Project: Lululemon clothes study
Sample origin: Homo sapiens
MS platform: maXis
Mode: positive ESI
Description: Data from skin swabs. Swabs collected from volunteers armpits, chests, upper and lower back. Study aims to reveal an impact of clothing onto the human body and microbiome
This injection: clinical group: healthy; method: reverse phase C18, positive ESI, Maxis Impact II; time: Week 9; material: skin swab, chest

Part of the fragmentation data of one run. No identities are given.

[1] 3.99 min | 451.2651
ProductMz | 123.1115 | 251.1243 | 272.1023 | 278.1692 | 335.1834 | 414.2562 | 433.2520 | 434.2675 | 449.2515 | 451.2647
Relative | 1081 | 1411 | 1292 | 1081 | 2012 | 1321 | 2042 | 1201 | 2854 | 10000

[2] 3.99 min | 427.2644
ProductMz | 155.1057 | 172.0505 | 181.0905 | 223.1348 | 227.1689 | 247.0635 | 311.2757 | 354.6709 | 424.2752 | 427.2704
Relative | 3230 | 3000 | 3076 | 2847 | 2847 | 3691 | 2922 | 3076 | 3462 | 10000

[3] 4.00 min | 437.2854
ProductMz | 195.1371 | 203.1149 | 244.1330 | 259.0471 | 336.1335 | 419.2743 | 421.2207 | 435.2357 | 435.2718 | 437.2870
Relative | 2908 | 2209 | 2325 | 2325 | 2209 | 2732 | 2732 | 9536 | 3604 | 10000

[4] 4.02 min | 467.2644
ProductMz | 121.0399 | 125.0971 | 141.0942 | 245.1389 | 251.1238 | 297.1190 | 449.2624 | 450.2881 | 465.2540 | 467.2704
Relative | 2410 | 2469 | 2529 | 4880 | 4758 | 2529 | 6084 | 3313 | 8613 | 10000

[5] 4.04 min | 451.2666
ProductMz | 189.1109 | 195.1066 | 245.1432 | 315.1870 | 335.1826 | 377.1920 | 393.2207 | 431.2199 | 449.2520 | 451.2679
Relative | 1289 | 1217 | 1456 | 1050 | 5132 | 2052 | 1862 | 1432 | 2482 | 10000

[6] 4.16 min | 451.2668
ProductMz | 125.0637 | 201.1245 | 286.1383 | 335.1855 | 433.2547 | 435.2775 | 449.0367 | 449.2164 | 449.2529 | 451.2639
Relative | 884 | 1093 | 953 | 1116 | 1070 | 1628 | 930 | 1605 | 2930 | 10000

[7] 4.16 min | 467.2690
ProductMz | 121.1024 | 141.0942 | 161.0975 | 291.1694 | 419.2488 | 449.2315 | 449.2639 | 464.2378 | 465.2458 | 467.2664
Relative | 3662 | 2817 | 4014 | 2817 | 2676 | 2747 | 4226 | 2957 | 5000 | 10000

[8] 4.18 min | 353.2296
ProductMz | 121.0368 | 155.0512 | 155.0835 | 159.1221 | 169.0857 | 169.1349 | 283.2053 | 323.1862 | 351.2149 | 353.2303
Relative | 1165 | 1053 | 1053 | 1654 | 1203 | 1128 | 1428 | 1278 | 2708 | 10000

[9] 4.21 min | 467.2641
ProductMz | 121.0401 | 179.1048 | 218.1066 | 290.1275 | 301.0976 | 329.1411 | 363.1791 | 465.2133 | 465.2592 | 467.2696
Relative | 2369 | 2196 | 2369 | 2485 | 2196 | 2255 | 2255 | 5664 | 3237 | 10000

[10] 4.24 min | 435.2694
ProductMz | 106.0444 | 127.0808 | 191.0584 | 208.0558 | 209.1289 | 216.1259 | 420.2898 | 433.2249 | 433.2592 | 435.2730
Relative | 2267 | 2441 | 2849 | 2325 | 2559 | 3081 | 2325 | 3547 | 5698 | 10000

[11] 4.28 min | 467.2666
ProductMz | 183.1008 | 216.1085 | 239.1146 | 249.1109 | 251.1241 | 252.1258 | 448.2608 | 465.2481 | 465.2964 | 467.2646
Relative | 4229 | 3416 | 4958 | 4229 | 6016 | 4390 | 3333 | 7559 | 4229 | 10000

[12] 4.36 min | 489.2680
ProductMz | 111.0786 | 227.1272 | 245.1384 | 301.1626 | 453.2498 | 471.2626 | 472.2610 | 473.2713 | 487.1644 | 487.2529
Relative | 3440 | 10000 | 7197 | 4761 | 3440 | 4285 | 3545 | 3386 | 3757 | 3386

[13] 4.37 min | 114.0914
ProductMz | 113.0594 | 114.0915
Relative | 1257 | 10000

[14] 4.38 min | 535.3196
ProductMz | 189.1003 | 224.1025 | 227.1957 | 291.1522 | 379.2153 | 389.2022 | 416.7322 | 419.2302 | 533.3080 | 535.3138
Relative | 2585 | 2299 | 2356 | 2529 | 2585 | 2585 | 2644 | 2874 | 6094 | 10000

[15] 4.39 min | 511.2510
ProductMz | 101.0634 | 135.0803 | 213.1177 | 215.0700 | 267.1195 | 323.1484 | 459.2695 | 477.3127 | 509.2845 | 511.2490
Relative | 2598 | 1934 | 1879 | 1934 | 2430 | 2598 | 2983 | 2209 | 3923 | 10000

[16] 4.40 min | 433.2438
ProductMz | 123.0750 | 169.1140 | 190.1124 | 200.1682 | 201.1619 | 230.0746 | 311.2264 | 414.2200 | 415.2270 | 417.2554
Relative | 8164 | 7758 | 6940 | 7349 | 7349 | 7349 | 8982 | 10000 | 7349 | 8370

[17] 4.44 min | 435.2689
ProductMz | 151.0769 | 173.1335 | 175.1032 | 309.1323 | 401.2642 | 415.2418 | 419.2416 | 433.2125 | 433.2576 | 435.2709
Relative | 2632 | 1790 | 2211 | 1790 | 2316 | 1790 | 2053 | 3525 | 4790 | 10000

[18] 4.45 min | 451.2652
ProductMz | 136.0889 | 180.1097 | 200.1005 | 249.1484 | 277.1447 | 394.2244 | 406.7433 | 416.7283 | 449.2573 | 451.2674
Relative | 2878 | 4470 | 2878 | 3711 | 4016 | 2803 | 2727 | 2878 | 7578 | 10000

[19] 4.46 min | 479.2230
ProductMz | 97.1016 | 121.0388 | 163.0370 | 200.0922 | 345.2679 | 459.2671 | 459.3165 | 460.3243 | 477.2810 | 479.2238
Relative | 2849 | 2659 | 2216 | 2659 | 2089 | 4114 | 2279 | 2152 | 3481 | 10000

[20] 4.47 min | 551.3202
ProductMz | 113.0638 | 249.1454 | 392.1647 | 538.8405 | 549.2512 | 549.2609 | 549.3091 | 549.3225 | 549.3743 | 551.3172
Relative | 2634 | 2634 | 2837 | 2703 | 2568 | 2771 | 5269 | 6216 | 4729 | 10000

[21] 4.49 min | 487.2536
ProductMz | 176.1126 | 189.0923 | 227.1261 | 243.1289 | 245.1389 | 299.1496 | 333.1608 | 441.2183 | 469.2454 | 485.2505
Relative | 3628 | 4868 | 10000 | 4778 | 6816 | 7964 | 3982 | 5488 | 6816 | 4690

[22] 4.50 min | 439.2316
ProductMz | 95.0844 | 171.1218 | 197.1928 | 209.1332 | 299.1100 | 378.2352 | 403.2009 | 417.0417 | 437.2136 | 439.2322
Relative | 3406 | 1730 | 1730 | 1838 | 2108 | 2000 | 2054 | 1783 | 2217 | 10000

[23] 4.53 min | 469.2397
ProductMz | 107.0825 | 149.0984 | 207.1078 | 254.1186 | 267.1213 | 343.2318 | 353.1647 | 467.2230 | 467.2605 | 469.2430
Relative | 3040 | 2451 | 1814 | 1912 | 2402 | 2157 | 1912 | 2549 | 2549 | 10000

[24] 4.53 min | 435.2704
ProductMz | 91.0520 | 121.0563 | 147.1231 | 245.1337 | 249.1440 | 324.7271 | 402.2616 | 417.2120 | 433.2580 | 435.2700
Relative | 849 | 722 | 722 | 998 | 786 | 807 | 743 | 786 | 1635 | 10000

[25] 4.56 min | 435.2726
ProductMz | 119.0860 | 187.1313 | 230.0809 | 245.1467 | 245.2234 | 306.1534 | 316.1258 | 433.2393 | 433.2494 | 435.2720
Relative | 1055 | 917 | 944 | 1083 | 1000 | 944 | 1000 | 1611 | 1306 | 10000

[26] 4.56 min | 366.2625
ProductMz | 155.1058 | 157.1063 | 158.0807 | 173.0788 | 173.1390 | 204.1409 | 210.1131 | 270.1940 | 348.2552 | 366.2650
Relative | 2081 | 1908 | 2428 | 2428 | 1908 | 2196 | 2023 | 1849 | 3872 | 10000

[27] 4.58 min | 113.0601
ProductMz | 113.0603 | 113.4284
Relative | 10000 | 548

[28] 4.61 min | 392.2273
ProductMz | 113.0598 | 114.0629 | 165.0444 | 211.1136 | 328.1239 | 377.2665 | 392.2274
Relative | 10000 | 1006 | 439 | 486 | 416 | 648 | 3306

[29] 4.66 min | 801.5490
ProductMz | 95.0513 | 240.2323 | 241.2330 | 247.1040 | 343.2951 | 344.2965 | 365.2792 | 388.1834 | 559.3815 | 799.4692
Relative | 556 | 10000 | 855 | 556 | 3162 | 1506 | 909 | 583 | 529 | 556

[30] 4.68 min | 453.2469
ProductMz | 175.0809 | 221.0753 | 237.1485 | 237.1730 | 251.1025 | 331.1794 | 399.1646 | 451.2267 | 451.2730 | 453.2461
Relative | 746 | 725 | 853 | 768 | 746 | 981 | 789 | 1172 | 1300 | 10000

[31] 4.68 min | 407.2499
ProductMz | 123.0608 | 132.0883 | 168.0721 | 199.1498 | 222.1426 | 237.0841 | 348.1754 | 390.1052 | 405.2308 | 407.2504
Relative | 2856 | 2773 | 3782 | 2437 | 2437 | 2522 | 2942 | 2856 | 6133 | 10000

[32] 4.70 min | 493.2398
ProductMz | 93.1083 | 156.0771 | 178.1590 | 203.1321 | 227.1631 | 249.1100 | 308.6709 | 473.2699 | 491.2549 | 493.2416
Relative | 2235 | 2177 | 2235 | 2235 | 2354 | 4470 | 2412 | 2764 | 2646 | 10000

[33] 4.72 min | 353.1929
ProductMz | 107.0872 | 139.1119 | 167.1054 | 168.1108 | 201.0484 | 334.2375 | 335.2466 | 337.2007 | 351.2202 | 353.1958
Relative | 4888 | 2081 | 2399 | 1675 | 1675 | 2081 | 1855 | 1855 | 2036 | 10000

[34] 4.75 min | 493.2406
ProductMz | 107.0888 | 203.0669 | 225.1177 | 291.6797 | 334.1822 | 455.2776 | 474.2760 | 475.2711 | 491.2657 | 493.2402
Relative | 620 | 620 | 815 | 636 | 881 | 685 | 620 | 865 | 1174 | 10000

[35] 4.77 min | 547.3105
ProductMz | 189.1116 | 213.1092 | 217.1106 | 227.1282 | 355.2094 | 359.2043 | 369.2382 | 387.2009 | 529.3036 | 545.3107
Relative | 8530 | 5688 | 6606 | 10000 | 9268 | 5869 | 5415 | 5322 | 6147 | 5869

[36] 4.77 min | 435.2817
ProductMz | 155.0661 | 220.1908 | 242.1613 | 297.1789 | 335.1706 | 417.2601 | 433.2193 | 433.2650 | 433.3646 | 435.2788
Relative | 1768 | 1907 | 1628 | 1628 | 1814 | 2186 | 2883 | 1721 | 2000 | 10000

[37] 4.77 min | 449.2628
ProductMz | 121.0404 | 133.0656 | 177.1184 | 251.1592 | 279.1213 | 333.1647 | 431.2557 | 432.2565 | 447.2555 | 449.2621
Relative | 1321 | 2578 | 1383 | 1163 | 1510 | 1195 | 2139 | 1100 | 1100 | 10000

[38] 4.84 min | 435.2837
ProductMz | 111.0925 | 139.0510 | 217.0853 | 403.1009 | 404.1021 | 418.1275 | 433.1492 | 433.2124 | 433.2513 | 435.2831
Relative | 1276 | 1449 | 1218 | 4609 | 3391 | 2115 | 10000 | 2231 | 2783 | 6694

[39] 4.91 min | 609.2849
ProductMz | 193.1280 | 195.0896 | 245.1393 | 365.2000 | 571.3326 | 600.3234 | 606.3290 | 607.3002 | 607.3735 | 609.2899
Relative | 1654 | 1346 | 3076 | 1500 | 1538 | 1615 | 1962 | 2192 | 1461 | 10000

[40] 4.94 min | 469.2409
ProductMz | 135.0825 | 197.0741 | 239.1293 | 245.1389 | 263.1626 | 451.2614 | 460.9736 | 467.1752 | 467.2628 | 469.2421
Relative | 2258 | 1882 | 2258 | 2581 | 1990 | 1990 | 1990 | 2151 | 2849 | 10000

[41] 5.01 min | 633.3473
ProductMz | 95.1272 | 125.0994 | 227.1281 | 229.1484 | 241.1087 | 379.2044 | 399.2278 | 569.3268 | 631.3553 | 631.4384
Relative | 3384 | 3909 | 10000 | 3533 | 3157 | 3384 | 4136 | 3533 | 4963 | 3308

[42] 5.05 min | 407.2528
ProductMz | 81.0348 | 107.0845 | 121.0388 | 139.0500 | 203.0354 | 389.2426 | 390.1914 | 390.2473 | 405.2329 | 407.2545
Relative | 899 | 831 | 2494 | 1573 | 764 | 2742 | 1078 | 1236 | 899 | 10000

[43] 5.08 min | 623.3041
ProductMz | 209.0547 | 209.0787 | 249.1086 | 381.1879 | 435.2026 | 437.2220 | 621.3168 | 621.3690 | 621.3849 | 623.3008
Relative | 873 | 1204 | 873 | 1047 | 1099 | 1588 | 751 | 751 | 1483 | 10000

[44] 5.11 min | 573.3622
ProductMz | 125.0960 | 227.1281 | 245.1407 | 293.2065 | 367.2492 | 387.2393 | 399.2450 | 415.2444 | 455.2664 | 557.3351
Relative | 4265 | 7134 | 10000 | 8013 | 4043 | 7939 | 4631 | 3970 | 5000 | 3750

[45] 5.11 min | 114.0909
ProductMz | 113.9654 | 114.0909 | 114.2356
Relative | 1786 | 10000 | 714

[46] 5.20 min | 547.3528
ProductMz | 115.0780 | 125.1016 | 143.1336 | 259.0856 | 261.1605 | 385.7042 | 495.2958 | 511.3330 | 529.3200 | 547.3557
Relative | 2537 | 3044 | 2610 | 2537 | 2610 | 2971 | 2610 | 3262 | 3914 | 10000

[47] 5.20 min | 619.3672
ProductMz | 171.1036 | 227.1263 | 245.1403 | 397.2188 | 411.2458 | 415.2325 | 567.3252 | 585.3201 | 603.3403 | 617.3563
Relative | 4861 | 9910 | 4674 | 7294 | 3739 | 10000 | 4766 | 6264 | 9532 | 4674

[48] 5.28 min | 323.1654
ProductMz | 123.0793 | 151.0760 | 159.0768 | 176.0843 | 177.0875 | 245.1205 | 259.1656 | 277.1849 | 321.2052 | 323.1663
Relative | 990 | 1117 | 1066 | 2183 | 1472 | 1015 | 1015 | 914 | 1117 | 10000

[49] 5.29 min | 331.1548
ProductMz | 125.0860 | 129.0526 | 130.0500 | 148.9889 | 149.0183 | 150.9887 | 166.9989 | 268.2634 | 269.2716 | 331.1562
Relative | 2637 | 2869 | 2791 | 10000 | 4031 | 2637 | 2947 | 9766 | 3877 | 3953

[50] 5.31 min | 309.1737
ProductMz | 85.1034 | 99.0853 | 152.1192 | 175.1073 | 183.1749 | 192.1196 | 247.2018 | 291.2010 | 293.2463 | 307.1882
Relative | 5322 | 3303 | 3210 | 3303 | 10000 | 4221 | 2935 | 4404 | 3579 | 4036

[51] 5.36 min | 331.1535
ProductMz | 121.1067 | 137.1318 | 148.9883 | 149.0603 | 149.1324 | 153.0883 | 157.0936 | 167.0793 | 311.2530 | 331.1574
Relative | 2739 | 2166 | 7070 | 10000 | 5669 | 2484 | 2166 | 2549 | 2549 | 3630

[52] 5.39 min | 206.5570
ProductMz | 105.0337 | 105.0528 | 160.9915 | 178.9943 | 195.0508 | 195.7885 | 196.9914 | 197.0127 | 198.0157 | 200.9945
Relative | 10000 | 2233 | 3928 | 1786 | 2233 | 1071 | 1786 | 2947 | 2142 | 1517

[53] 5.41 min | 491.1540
ProductMz | 105.0350 | 149.0589 | 150.0591 | 160.9917 | 334.0959 | 335.1025 | 371.0829 | 389.1002 | 475.1053 | 476.1031
Relative | 1698 | 1166 | 710 | 938 | 10000 | 748 | 786 | 798 | 1597 | 912

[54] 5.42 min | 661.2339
ProductMz | 165.1696 | 183.1020 | 239.1301 | 257.1402 | 275.1546 | 337.1023 | 357.1051 | 365.1271 | 659.3676 | 661.2313
Relative | 1691 | 1765 | 2646 | 2427 | 2279 | 2316 | 2021 | 2279 | 2021 | 10000

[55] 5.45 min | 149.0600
ProductMz | 105.0347 | 149.0623
Relative | 1698 | 10000

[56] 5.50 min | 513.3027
ProductMz | 209.1532 | 225.1202 | 267.1208 | 317.1812 | 327.0889 | 467.2607 | 468.2625 | 479.3070 | 511.3313 | 513.2988
Relative | 2893 | 1287 | 1222 | 1736 | 1318 | 4983 | 1350 | 1543 | 1287 | 10000

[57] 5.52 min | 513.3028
ProductMz | 165.0543 | 206.1142 | 211.0998 | 233.1809 | 279.2005 | 467.2592 | 468.2688 | 511.2950 | 511.3376 | 513.3015
Relative | 2000 | 1947 | 2842 | 2211 | 2000 | 6421 | 3315 | 2842 | 2842 | 10000

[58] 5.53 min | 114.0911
ProductMz | 114.0901 | 114.1334
Relative | 10000 | 1958

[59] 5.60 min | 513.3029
ProductMz | 111.0799 | 263.0561 | 296.2580 | 377.2596 | 386.2086 | 397.7329 | 467.2534 | 468.2689 | 511.2863 | 513.3031
Relative | 2500 | 2440 | 2024 | 2024 | 2024 | 2202 | 2202 | 2739 | 3809 | 10000

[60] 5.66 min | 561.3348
ProductMz | 180.1205 | 199.1383 | 245.1462 | 445.2178 | 467.2934 | 524.3176 | 544.3304 | 558.3131 | 559.3201 | 561.3376
Relative | 3274 | 3274 | 4248 | 4160 | 3274 | 4070 | 4514 | 3982 | 4160 | 10000
